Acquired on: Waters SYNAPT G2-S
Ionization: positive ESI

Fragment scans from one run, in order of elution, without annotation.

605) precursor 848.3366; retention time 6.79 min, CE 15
abundant [>30%]: 86.0961; 103.0566; 110.0696; 121.0844; 129.0999; 240.1384; 318.1487; 384.6588; 450.2132; 477.2039; 555.8217; 580.6261; 598.8033; 606.2964; 610.3229; 624.5746; 657.6578; 660.6827; 667.3500; 684.0845; 704.3454; 721.7049; 773.7712; 780.5236; 781.3020; 782.5786; 786.0709; 825.0789.

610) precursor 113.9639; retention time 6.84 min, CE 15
abundant [>30%]: 94.5148; 98.2079; 111.4899.

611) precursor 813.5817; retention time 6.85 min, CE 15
abundant [>30%]: 184.0734. less abundant [5-30%]: 86.0968; 185.0775. low abundance [<5%]: 51.0684; 120.0809; 124.0919; 125.0009; 422.0724; 570.7999; 600.7250; 647.6364; 685.1612; 707.0966; 742.3723; 749.7206; 765.6991; 777.5904; 790.7544; 805.0085.

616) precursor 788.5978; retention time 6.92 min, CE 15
abundant [>30%]: 184.0728. less abundant [5-30%]: 86.0977; 125.0002; 185.0757. low abundance [<5%]: 60.0817; 86.0947; 185.0844; 649.5121; 650.5209; 788.5926.

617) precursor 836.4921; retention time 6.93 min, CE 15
abundant [>30%]: 184.0714; 776.5814. less abundant [5-30%]: 73.0865; 120.0826; 137.0805; 143.1299; 186.0787; 189.0056; 232.0008; 329.1523; 454.9681; 464.2190; 580.7457; 634.5867; 651.6005; 652.5874; 653.6049; 672.3226; 676.6400; 704.6030; 726.6630; 730.7999; 732.5024; 733.1297; 752.2974; 770.4053; 802.4168; 813.4164.

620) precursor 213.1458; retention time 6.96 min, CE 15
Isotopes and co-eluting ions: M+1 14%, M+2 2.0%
abundant [>30%]: 141.1297. low abundance [<5%]: 115.0532; 121.0678; 141.1790; 173.0939; 175.0686.

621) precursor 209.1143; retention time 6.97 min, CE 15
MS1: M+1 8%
abundant [>30%]: 75.9780; 84.9590; 98.9619; 118.9350; 132.9035; 138.0173; 149.9068; 152.9146; 167.9114; 179.9934. less abundant [5-30%]: 121.0077; 122.0581; 128.0638; 148.0541; 149.9910; 150.9133; 150.9374; 169.9862; 170.1206; 181.9906; 192.0753.

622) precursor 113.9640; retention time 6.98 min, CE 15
abundant [>30%]: 86.4637; 108.9025; 110.2342.

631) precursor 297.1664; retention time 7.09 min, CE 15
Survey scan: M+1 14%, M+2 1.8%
abundant [>30%]: 297.1665. less abundant [5-30%]: 74.0469; 177.9836. low abundance [<5%]: 52.0778; 52.9125; 63.9930; 69.0929; 70.8997; 76.0215; 89.0289; 95.8656; 106.9359; 111.1423; 115.0920; 119.0236; 119.9858; 124.0584; 129.0566; 134.0844; 162.0670; 186.8777; 189.0224; 200.1273; 203.2593; 214.9545; 229.8291; 259.2672; 271.3066.

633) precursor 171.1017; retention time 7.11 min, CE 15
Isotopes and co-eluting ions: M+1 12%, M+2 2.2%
abundant [>30%]: 144.0825; 147.0811; 156.0691; 156.0959; 160.0509.

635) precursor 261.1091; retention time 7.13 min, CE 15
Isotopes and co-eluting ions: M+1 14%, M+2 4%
abundant [>30%]: 96.0798; 104.9037; 119.0730; 124.9022; 129.0368; 136.0074; 146.0937; 150.9107; 151.9236; 169.9303; 174.0951; 178.9121; 181.1069; 206.1097; 222.0193. less abundant [5-30%]: 121.0390; 123.9775; 152.9994; 160.0932; 161.0968; 167.9861; 175.9745; 184.0887; 203.1095; 203.1344; 220.9154; 222.1104.

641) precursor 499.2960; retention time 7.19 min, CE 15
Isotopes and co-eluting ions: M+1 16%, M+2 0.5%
abundant [>30%]: 150.8167; 445.6939; 499.2967. less abundant [5-30%]: 83.0519; 129.0665; 177.1613; 220.0913; 237.2653; 298.8654; 319.1964; 335.1171; 344.7400; 354.1845; 365.7221; 367.8727; 370.0551; 372.3147; 376.1741; 393.7890; 397.1735; 417.2204; 422.9443; 428.1878; 439.7931; 457.8945; 459.7616; 481.1369; 495.9949.

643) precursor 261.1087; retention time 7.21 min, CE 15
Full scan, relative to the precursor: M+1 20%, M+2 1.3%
abundant [>30%]: 66.0413; 72.9148; 74.8846; 78.9525; 97.0483; 111.9403; 114.9413; 115.9223; 120.0743; 127.8939; 132.9056; 140.0888; 145.9396; 205.1168; 241.2999. less abundant [5-30%]: 70.0426; 70.9186; 115.8766; 119.0749; 120.8728; 144.8763; 150.0553; 156.0423; 156.1205; 199.8336; 202.8013; 244.2641; 245.9702.

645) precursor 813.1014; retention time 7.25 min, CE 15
abundant [>30%]: 184.0732. less abundant [5-30%]: 86.0977; 124.9992; 185.0768. low abundance [<5%]: 70.0673; 158.0900; 166.0626; 365.2269; 488.2508; 586.2355; 658.0005; 710.8877; 750.4050.

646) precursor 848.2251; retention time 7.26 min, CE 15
abundant [>30%]: 110.0716; 121.0838; 129.1051; 141.0623; 158.9624; 187.1435; 247.1043; 313.0103; 326.3272; 385.2586; 442.2057; 481.3043; 509.2525; 524.2161; 544.7253; 546.2312; 599.5053; 614.7875; 642.9794; 665.5187; 687.8508; 715.2297; 731.8445; 733.0353; 747.5234; 781.3941; 799.0576; 846.5024.

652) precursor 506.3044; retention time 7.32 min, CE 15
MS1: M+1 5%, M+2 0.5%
abundant [>30%]: 506.3026. low abundance [<5%]: 90.9762; 155.1025; 169.8016; 213.9584; 284.7663; 292.0335; 301.8142; 304.1952; 319.1946; 342.7264; 343.8882; 345.0230; 345.7797; 348.8179; 353.8579; 354.8027; 395.9299; 423.7711; 447.2942; 452.7241; 462.8214; 465.2584; 466.0130; 471.6716; 473.7253; 493.7122; 504.7857.

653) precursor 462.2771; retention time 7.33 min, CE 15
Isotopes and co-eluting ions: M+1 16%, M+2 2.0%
abundant [>30%]: 462.2776. less abundant [5-30%]: 419.9653. low abundance [<5%]: 118.9204; 126.0217; 180.0192; 186.8524; 202.0862; 205.0045; 207.0133; 223.1521; 227.1449; 229.1594; 230.2012; 231.1692; 261.8874; 265.8797; 282.7971; 331.1024; 337.8937; 346.0763; 375.2534; 385.7738; 397.3655; 401.7938; 427.7409; 434.7898; 445.2729; 448.2639.

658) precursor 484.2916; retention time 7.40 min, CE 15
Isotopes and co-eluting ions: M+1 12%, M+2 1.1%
abundant [>30%]: 222.1235; 364.0685; 422.4273; 484.2913. less abundant [5-30%]: 83.0886; 89.0589; 145.0170; 170.1052; 216.0210; 247.1220; 262.7422; 278.9556; 295.7395; 296.1976; 311.8280; 346.1870; 346.8898; 347.2482; 383.1578; 407.7912; 413.2639; 422.4507; 425.0277; 465.2395.

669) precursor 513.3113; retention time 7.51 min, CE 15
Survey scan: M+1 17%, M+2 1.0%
abundant [>30%]: 513.3116. low abundance [<5%]: 147.1010; 184.0747; 214.0423; 217.8574; 230.2446; 250.0269; 250.2579; 311.1645; 320.0010; 334.7617; 347.1055; 355.2062; 366.2849; 370.7323; 389.2036; 392.8157; 400.7520; 405.4764; 410.0432; 413.7820; 419.2328; 447.9189; 453.7369; 455.2761; 455.7114; 466.6783; 473.1976.

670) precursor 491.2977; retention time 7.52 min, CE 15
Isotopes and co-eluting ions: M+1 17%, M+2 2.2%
abundant [>30%]: 491.3000. less abundant [5-30%]: 181.8924; 410.9689; 442.0166. low abundance [<5%]: 135.0056; 140.9659; 144.9457; 193.1717; 283.1831; 287.1398; 294.1734; 303.8028; 328.3483; 350.1542; 362.9301; 364.8434; 367.8846; 374.3979; 382.1254; 393.6651; 398.0006; 399.7766; 408.1355; 409.1266; 417.0408; 418.2643; 473.7014; 478.4511.

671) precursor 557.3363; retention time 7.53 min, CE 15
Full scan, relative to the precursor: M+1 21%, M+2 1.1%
abundant [>30%]: 557.3330; 557.3433. less abundant [5-30%]: 184.0673; 184.0757; 254.1136; 336.8104; 375.2681; 381.2364; 386.0618; 398.6910; 498.9451; 518.2356; 521.2993; 523.2800; 537.6161; 550.3170. low abundance [<5%]: 159.0297; 162.9471; 202.8987; 232.1131; 265.8919; 311.8367; 322.9983; 336.8604; 403.8050; 419.2245; 477.2518; 477.4359.

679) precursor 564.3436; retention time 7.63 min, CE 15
abundant [>30%]: 564.3389; 564.3500. less abundant [5-30%]: 50.0765; 61.9496; 71.9354; 83.0202. low abundance [<5%]: 86.0967; 111.9924; 158.0954; 184.0751; 225.8128; 285.1283; 285.2532; 288.7081; 298.1327; 317.8794; 385.4177; 411.1132; 449.4994; 450.7220; 459.1232; 476.2782; 480.4081; 514.4005; 522.0054; 532.5165; 543.4199; 545.4904.

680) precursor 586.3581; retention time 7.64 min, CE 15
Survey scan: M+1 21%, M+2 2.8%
abundant [>30%]: 586.3594. less abundant [5-30%]: 157.9778. low abundance [<5%]: 72.0666; 99.0434; 177.0546; 184.0706; 250.1066; 265.2707; 286.0176; 345.3608; 355.8779; 381.2659; 429.2328; 434.3962; 451.2023; 456.7208; 460.0697; 483.4378; 512.1382; 522.9022; 526.4992; 533.2709; 535.4761; 550.5710; 564.6633; 567.4532; 571.1779; 574.3999.

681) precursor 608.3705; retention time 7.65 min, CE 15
abundant [>30%]: 608.3696; 608.3796. low abundance [<5%]: 80.9478; 152.0564; 177.1127; 184.9504; 248.2505; 288.9569; 297.1729; 335.3799; 339.1342; 344.7096; 379.7379; 410.7314; 427.0267; 455.5067; 477.2374; 479.1302; 480.6743; 529.6511; 543.0204; 565.3473; 571.1815; 573.5385; 584.6560; 586.1154; 591.0691; 605.5220.

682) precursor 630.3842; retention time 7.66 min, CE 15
abundant [>30%]: 630.3833. low abundance [<5%]: 198.1218; 221.0530; 253.1843; 287.1105; 288.2893; 312.1617; 356.1129; 362.7132; 373.0445; 402.4597; 403.0796; 404.8044; 444.2079; 447.2811; 451.0423; 463.9060; 474.7481; 497.8131; 506.9529; 527.6960; 530.5955; 564.3483; 569.6773; 578.1301; 594.3633; 613.6931; 617.0164.

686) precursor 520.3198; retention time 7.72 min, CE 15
abundant [>30%]: 520.3208. low abundance [<5%]: 139.0736; 139.1169; 143.0863; 203.1453; 242.1408; 245.1556; 255.0456; 275.1171; 293.9749; 311.7401; 329.1907; 338.2859; 345.1823; 383.0178; 393.2012; 393.8561; 396.2745; 411.7202; 418.9158; 419.8661; 426.8181; 467.2164; 469.5154; 477.8619; 479.4122; 495.9469; 507.3323.

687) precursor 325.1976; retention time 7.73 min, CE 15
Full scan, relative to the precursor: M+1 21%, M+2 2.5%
abundant [>30%]: 205.9402. less abundant [5-30%]: 97.9380; 167.0906; 184.9073; 189.9388; 227.1204; 242.2498; 250.9635. low abundance [<5%]: 88.0226; 117.9365; 152.9937; 160.9764; 163.0013; 168.1701; 173.9653; 206.0571; 209.8688; 221.9181; 224.1540; 245.8821; 247.8296; 268.8220; 269.8636.

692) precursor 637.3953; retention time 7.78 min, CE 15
abundant [>30%]: 637.3923. less abundant [5-30%]: 107.9053. low abundance [<5%]: 133.0849; 165.0194; 208.9282; 249.2372; 259.9791; 307.6719; 366.0340; 370.3912; 394.3159; 416.6748; 471.2949; 507.7853; 560.2957; 562.5013; 564.3187; 584.3674; 603.2495; 614.0341; 615.4252; 622.0267; 625.0170; 625.4211; 626.1758; 632.1003; 632.6024; 633.2816.

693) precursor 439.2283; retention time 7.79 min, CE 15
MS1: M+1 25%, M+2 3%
abundant [>30%]: 72.8888. less abundant [5-30%]: 95.0871; 115.0532; 128.9845; 140.0672; 144.1000; 147.1174; 156.9789; 169.1068; 208.1046; 220.1798; 226.1115; 228.8278; 229.8338; 252.9652; 259.0269; 296.1940; 307.8385; 338.2977; 349.1810; 373.9338; 380.4482; 404.2895; 417.3162; 422.6762; 435.9098; 439.2218; 439.2284.

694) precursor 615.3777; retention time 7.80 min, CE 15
abundant [>30%]: 615.3796. low abundance [<5%]: 143.1047; 155.0625; 184.0732; 194.0006; 245.8924; 273.1702; 340.1168; 431.2624; 467.7506; 485.8179; 495.2266; 503.5049; 509.4804; 532.8389; 535.3160; 551.0328; 557.1528; 558.8321; 564.0231; 569.6777; 573.0519; 584.2448; 584.7910; 592.0467; 594.0319; 601.4395; 603.8787.
